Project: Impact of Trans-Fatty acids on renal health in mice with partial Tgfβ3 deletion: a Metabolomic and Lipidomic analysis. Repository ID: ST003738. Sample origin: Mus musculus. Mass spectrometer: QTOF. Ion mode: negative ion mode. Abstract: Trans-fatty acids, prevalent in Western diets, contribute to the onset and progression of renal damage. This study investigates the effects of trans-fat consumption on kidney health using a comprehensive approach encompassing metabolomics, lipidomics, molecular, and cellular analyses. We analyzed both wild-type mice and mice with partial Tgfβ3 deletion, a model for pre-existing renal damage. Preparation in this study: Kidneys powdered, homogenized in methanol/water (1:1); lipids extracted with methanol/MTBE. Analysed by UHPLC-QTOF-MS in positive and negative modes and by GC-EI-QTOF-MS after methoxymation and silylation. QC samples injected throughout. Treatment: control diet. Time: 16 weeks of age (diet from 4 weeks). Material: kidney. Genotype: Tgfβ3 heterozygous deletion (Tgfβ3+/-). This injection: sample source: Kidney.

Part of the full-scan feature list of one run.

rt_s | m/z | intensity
914 | 906.507 | 1.1e3
914 | 678.528 | 1.1e3
915 | 692.479 | 1.3e3
915 | 627.532 | 1.0e3
916 | 955.547 | 3.0e3
916 | 978.444 | 1.8e3
916 | 936.455 | 1.1e3
916 | 142.898 | 1.0e3
916 | 886.450 | 1.0e3
916 | 1186.766 | 1.0e3
917 | 956.456 | 3.1e3
917 | 962.463 | 1.5e3
917 | 1023.527 | 1.1e3
917 | 1046.429 | 1.0e3
918 | 1023.438 | 2.9e3
918 | 909.451 | 2.5e3
918 | 894.534 | 1.3e3
918 | 1027.048 | 1.3e3
918 | 942.476 | 1.2e3
918 | 953.459 | 1.2e3
918 | 954.504 | 9.8e2
918 | 96.939 | 9.6e2
919 | 1091.426 | 1.2e3
919 | 160.893 | 1.0e3
920 | 1004.045 | 2.6e3
921 | 894.472 | 3.5e3
921 | 968.487 | 1.9e3
921 | 1024.441 | 1.8e3
921 | 893.453 | 1.6e3
921 | 819.621 | 1.2e3
921 | 928.566 | 1.2e3
922 | 473.284 | 2.0e3
922 | 159.894 | 9.9e2
922 | 1005.545 | 9.7e2
923 | 674.513 | 3.0e3
923 | 865.592 | 2.3e3
923 | 884.503 | 1.8e3
923 | 941.472 | 1.8e3
923 | 156.895 | 1.0e3
924 | 902.599 | 2.3e3
924 | 988.482 | 9.7e2
925 | 935.462 | 4.2e3
925 | 1030.703 | 2.1e3
925 | 1004.454 | 2.0e3
925 | 951.458 | 1.5e3
925 | 921.493 | 1.5e3
925 | 953.510 | 1.5e3
925 | 827.625 | 1.3e3
925 | 1003.451 | 1.2e3
925 | 940.476 | 1.0e3
926 | 735.541 | 3.0e3
926 | 924.513 | 1.4e3
926 | 126.881 | 1.3e3
926 | 957.458 | 1.2e3
926 | 397.227 | 1.2e3
927 | 920.497 | 1.6e3
927 | 938.532 | 1.5e3
927 | 755.567 | 1.2e3
927 | 752.543 | 1.2e3
927 | 994.495 | 1.2e3
927 | 1055.536 | 1.0e3
928 | 930.580 | 2.9e3
928 | 762.546 | 1.5e3
928 | 921.482 | 1.3e3
928 | 814.538 | 1.0e3
929 | 830.947 | 2.9e3
929 | 1014.557 | 2.7e3
929 | 873.488 | 9.9e2
930 | 888.468 | 2.8e3
930 | 878.513 | 2.4e3
930 | 1014.058 | 1.3e3
931 | 887.464 | 2.2e3
932 | 916.468 | 2.2e3
933 | 168.989 | 1.1e3
934 | 864.513 | 2.6e3
934 | 297.047 | 2.0e3
934 | 902.439 | 1.8e3
934 | 851.514 | 1.8e3
935 | 866.465 | 3.5e3
935 | 953.472 | 3.3e3
935 | 929.511 | 2.7e3
935 | 1534.086 | 1.4e3
935 | 283.264 | 1.2e3
936 | 914.532 | 3.8e3
936 | 1025.452 | 1.5e3
936 | 874.517 | 1.2e3
937 | 303.233 | 1.9e3
937 | 876.515 | 1.8e3
937 | 980.936 | 1.5e3
937 | 865.516 | 1.5e3
937 | 850.501 | 1.1e3
938 | 880.520 | 1.7e3
939 | 269.131 | 1.8e3
939 | 965.487 | 1.4e3
939 | 824.498 | 1.2e3
939 | 900.949 | 9.7e2
940 | 988.693 | 2.2e3
940 | 943.487 | 2.2e3
940 | 930.515 | 1.2e3
940 | 1026.456 | 1.1e3
941 | 928.514 | 2.9e3
941 | 240.061 | 2.4e3
941 | 904.518 | 2.3e3
941 | 948.507 | 1.0e3
942 | 981.458 | 2.5e3
942 | 900.576 | 1.7e3
942 | 916.540 | 1.0e3
943 | 979.450 | 3.3e3
943 | 820.564 | 1.4e3
943 | 807.429 | 1.2e3
943 | 771.567 | 1.1e3
944 | 751.474 | 2.6e3
944 | 964.484 | 2.2e3
944 | 763.498 | 1.1e3
944 | 792.449 | 9.8e2
945 | 796.398 | 2.7e3
945 | 976.520 | 1.6e3
945 | 798.539 | 1.3e3
945 | 727.459 | 1.1e3
946 | 777.473 | 3.8e3
946 | 970.500 | 2.5e3
946 | 806.426 | 2.4e3
946 | 1048.443 | 1.7e3
947 | 761.576 | 2.4e3
947 | 762.564 | 1.6e3
947 | 1032.473 | 9.9e2
948 | 982.461 | 2.0e3
948 | 815.599 | 1.3e3
949 | 1002.525 | 1.3e3
949 | 984.541 | 1.2e3
949 | 798.397 | 1.0e3
949 | 978.503 | 9.8e2
950 | 871.573 | 2.0e3
950 | 1068.506 | 1.1e3
950 | 1044.507 | 1.1e3
951 | 844.561 | 1.6e3
951 | 797.533 | 1.6e3
951 | 788.536 | 1.3e3
951 | 1049.446 | 1.1e3
952 | 1014.708 | 4.1e3
952 | 1001.523 | 1.3e3
953 | 888.606 | 2.8e3
953 | 817.555 | 9.7e2
954 | 813.570 | 2.3e3
954 | 373.045 | 1.6e3
954 | 492.970 | 1.2e3
954 | 799.546 | 1.2e3
954 | 1047.436 | 1.1e3
954 | 940.541 | 9.9e2
955 | 636.557 | 2.5e3
955 | 735.476 | 1.0e3
956 | 990.564 | 2.7e3
956 | 816.554 | 1.8e3
957 | 1031.536 | 2.1e3
957 | 795.568 | 1.7e3
957 | 1008.539 | 1.5e3
957 | 845.452 | 9.9e2
958 | 966.563 | 2.3e3
958 | 90.998 | 1.6e3
958 | 1042.669 | 1.6e3
958 | 74.991 | 9.8e2
959 | 819.591 | 1.8e3
959 | 846.455 | 1.3e3
960 | 762.536 | 1.9e3
960 | 221.025 | 1.7e3
960 | 1059.558 | 9.6e2
960 | 117.930 | 9.6e2
961 | 281.007 | 2.0e3
961 | 1007.539 | 1.7e3
961 | 991.567 | 1.6e3
961 | 967.559 | 1.5e3
961 | 712.542 | 1.3e3
961 | 114.948 | 1.0e3
962 | 887.565 | 4.1e3
962 | 902.113 | 2.9e3
962 | 851.567 | 1.6e3
962 | 980.128 | 1.3e3
962 | 1154.775 | 1.0e3
963 | 913.579 | 3.3e3
963 | 818.587 | 3.2e3
963 | 860.571 | 2.3e3
963 | 886.547 | 1.8e3
963 | 763.536 | 9.7e2
964 | 718.538 | 3.2e3
964 | 820.398 | 2.0e3
964 | 830.427 | 1.8e3
964 | 775.475 | 1.7e3
964 | 755.077 | 1.6e3
964 | 810.370 | 1.0e3
964 | 128.932 | 1.0e3
964 | 152.979 | 1.0e3
964 | 812.368 | 9.7e2
965 | 801.473 | 3.1e3
965 | 904.111 | 1.9e3
965 | 930.646 | 1.6e3
965 | 870.566 | 1.2e3
965 | 869.567 | 1.1e3
966 | 711.541 | 1.9e3
966 | 915.575 | 1.2e3
966 | 948.163 | 1.1e3
966 | 255.010 | 1.1e3
966 | 239.903 | 1.0e3
967 | 890.592 | 2.3e3
968 | 1000.519 | 1.9e3
969 | 977.522 | 1.3e3
969 | 1006.704 | 1.1e3
970 | 968.560 | 1.1e3
971 | 1028.056 | 2.9e3
971 | 725.479 | 2.1e3
971 | 861.577 | 9.8e2
972 | 871.612 | 3.2e3
972 | 739.496 | 2.7e3
973 | 889.579 | 2.7e3
973 | 728.478 | 2.4e3
973 | 778.476 | 1.3e3
973 | 807.430 | 1.0e3
973 | 905.584 | 1.0e3
974 | 751.475 | 1.6e3
974 | 775.399 | 1.3e3
975 | 796.398 | 1.8e3
975 | 210.949 | 1.2e3
975 | 765.370 | 1.0e3
976 | 768.448 | 1.8e3
976 | 758.419 | 1.7e3
976 | 999.506 | 1.0e3
977 | 762.369 | 3.1e3
977 | 825.548 | 1.7e3
977 | 158.893 | 1.1e3
977 | 771.562 | 1.0e3
978 | 777.474 | 2.9e3
978 | 774.398 | 2.6e3
978 | 764.367 | 2.4e3
979 | 826.640 | 2.1e3
979 | 1152.760 | 1.7e3
980 | 842.671 | 1.4e3
980 | 763.373 | 1.4e3
980 | 281.985 | 1.0e3
981 | 963.141 | 1.2e3
982 | 860.543 | 2.4e3
982 | 972.497 | 1.0e3
982 | 1046.496 | 9.8e2
983 | 824.544 | 3.2e3
983 | 978.510 | 2.0e3
983 | 936.525 | 1.2e3
983 | 888.676 | 1.2e3
983 | 874.468 | 1.1e3
984 | 988.460 | 2.2e3
984 | 809.607 | 1.8e3
984 | 905.498 | 1.7e3
984 | 872.554 | 1.4e3
984 | 1032.717 | 1.3e3
984 | 1056.447 | 1.1e3
984 | 924.481 | 9.6e2
985 | 860.552 | 2.3e3
985 | 987.456 | 1.6e3
985 | 756.554 | 1.4e3
985 | 942.561 | 1.2e3
985 | 926.575 | 1.1e3
985 | 956.511 | 1.0e3
986 | 904.504 | 1.7e3
986 | 1002.707 | 1.3e3
987 | 1175.775 | 3.1e3
987 | 878.514 | 1.5e3
988 | 848.540 | 1.6e3
988 | 872.489 | 1.1e3
989 | 739.563 | 1.6e3
990 | 754.557 | 1.9e3
991 | 846.667 | 4.2e3
991 | 859.594 | 1.5e3
991 | 888.468 | 1.2e3
991 | 376.928 | 1.0e3
992 | 875.603 | 2.7e3
992 | 912.523 | 1.4e3
992 | 888.523 | 1.4e3
992 | 882.490 | 1.2e3
992 | 933.468 | 1.1e3
993 | 852.655 | 2.3e3
993 | 880.511 | 1.7e3
993 | 747.563 | 1.3e3
993 | 948.496 | 1.3e3
993 | 123.006 | 1.0e3
994 | 964.460 | 2.6e3
994 | 924.588 | 2.4e3
994 | 963.457 | 1.7e3
994 | 881.500 | 1.7e3
994 | 876.595 | 1.3e3
994 | 927.500 | 1.0e3
994 | 795.545 | 1.0e3
996 | 1032.449 | 1.4e3
996 | 937.480 | 1.2e3
996 | 808.510 | 1.1e3
996 | 914.568 | 1.0e3
996 | 864.527 | 9.9e2
997 | 990.708 | 2.5e3
997 | 836.474 | 2.5e3
997 | 954.508 | 2.3e3
997 | 826.445 | 1.5e3
997 | 925.594 | 1.3e3
998 | 844.604 | 1.4e3
998 | 890.482 | 1.3e3
998 | 329.029 | 1.0e3
999 | 738.369 | 1.7e3
999 | 750.397 | 1.2e3
999 | 117.931 | 1.0e3
999 | 164.895 | 1.0e3
999 | 928.520 | 1.0e3
1000 | 703.475 | 1.5e3
1000 | 1024.661 | 1.4e3
1000 | 68.996 | 1.0e3
1002 | 729.474 | 3.5e3
1002 | 728.554 | 2.5e3
1002 | 129.937 | 9.6e2
1003 | 748.398 | 2.4e3
1003 | 798.646 | 2.1e3
1005 | 844.646 | 4.1e3
1005 | 801.415 | 1.5e3
1006 | 765.511 | 3.0e3
1006 | 751.494 | 2.4e3
1006 | 794.463 | 2.3e3
1006 | 758.426 | 1.5e3
1006 | 803.489 | 1.2e3
1007 | 784.434 | 2.2e3
1007 | 872.682 | 1.9e3
1007 | 800.557 | 1.5e3
1007 | 1168.791 | 1.4e3
1007 | 930.585 | 1.3e3
1007 | 777.483 | 1.0e3
1008 | 688.588 | 4.1e3
1008 | 1016.724 | 2.5e3
1008 | 868.607 | 2.3e3
1008 | 986.713 | 1.8e3
1008 | 787.516 | 1.4e3
1008 | 239.904 | 9.7e2
1010 | 801.563 | 1.4e3
1010 | 795.468 | 1.3e3
1010 | 444.973 | 1.1e3
1012 | 876.677 | 3.5e3
1012 | 844.607 | 2.4e3
1012 | 165.939 | 1.8e3
1013 | 163.924 | 2.3e3
1014 | 727.465 | 1.1e3
1014 | 68.996 | 9.9e2
1014 | 198.892 | 9.7e2
1015 | 737.490 | 2.3e3
1015 | 932.599 | 1.5e3
1015 | 819.609 | 9.9e2
1016 | 975.571 | 1.2e3
1016 | 655.563 | 1.1e3
1016 | 57.951 | 9.7e2
1017 | 965.617 | 1.4e3
1017 | 886.538 | 1.2e3
1018 | 978.536 | 1.4e3
1018 | 98.939 | 1.2e3
1018 | 1178.777 | 1.1e3
1018 | 964.138 | 1.1e3
1018 | 1010.550 | 1.0e3
1018 | 769.621 | 9.8e2
1018 | 822.578 | 9.7e2
1019 | 253.919 | 2.6e3
1019 | 968.579 | 1.9e3
1019 | 150.962 | 1.0e3
1020 | 949.164 | 1.1e3
1021 | 962.140 | 1.5e3
1021 | 608.037 | 1.3e3
1021 | 830.093 | 1.2e3
1022 | 770.569 | 3.7e3
1022 | 754.076 | 2.3e3
1022 | 1022.178 | 1.3e3
1022 | 682.056 | 1.3e3
1022 | 845.624 | 1.3e3
1022 | 814.577 | 1.2e3
1022 | 152.979 | 1.1e3
1023 | 680.057 | 2.7e3
1023 | 974.565 | 1.3e3
1024 | 828.094 | 2.1e3
1024 | 816.610 | 1.6e3
1024 | 1009.551 | 1.2e3
1025 | 960.602 | 2.5e3
1025 | 979.130 | 1.9e3
1025 | 534.019 | 1.3e3
1026 | 1038.153 | 1.7e3
1026 | 207.975 | 1.0e3
1027 | 129.867 | 9.8e2
1028 | 1036.156 | 2.1e3
1028 | 818.563 | 1.5e3
1028 | 311.962 | 1.0e3
1029 | 850.673 | 4.1e3
1029 | 702.544 | 3.0e3
1029 | 1198.803 | 1.8e3
1029 | 1001.586 | 1.4e3
1030 | 841.615 | 1.6e3
1030 | 991.632 | 1.5e3
1030 | 117.931 | 1.1e3
1030 | 886.549 | 9.6e2
1031 | 847.653 | 2.7e3
1031 | 105.014 | 2.4e3
1032 | 131.951 | 1.3e3
1033 | 1084.712 | 3.0e3
1033 | 1069.634 | 1.6e3
1033 | 1000.581 | 1.5e3
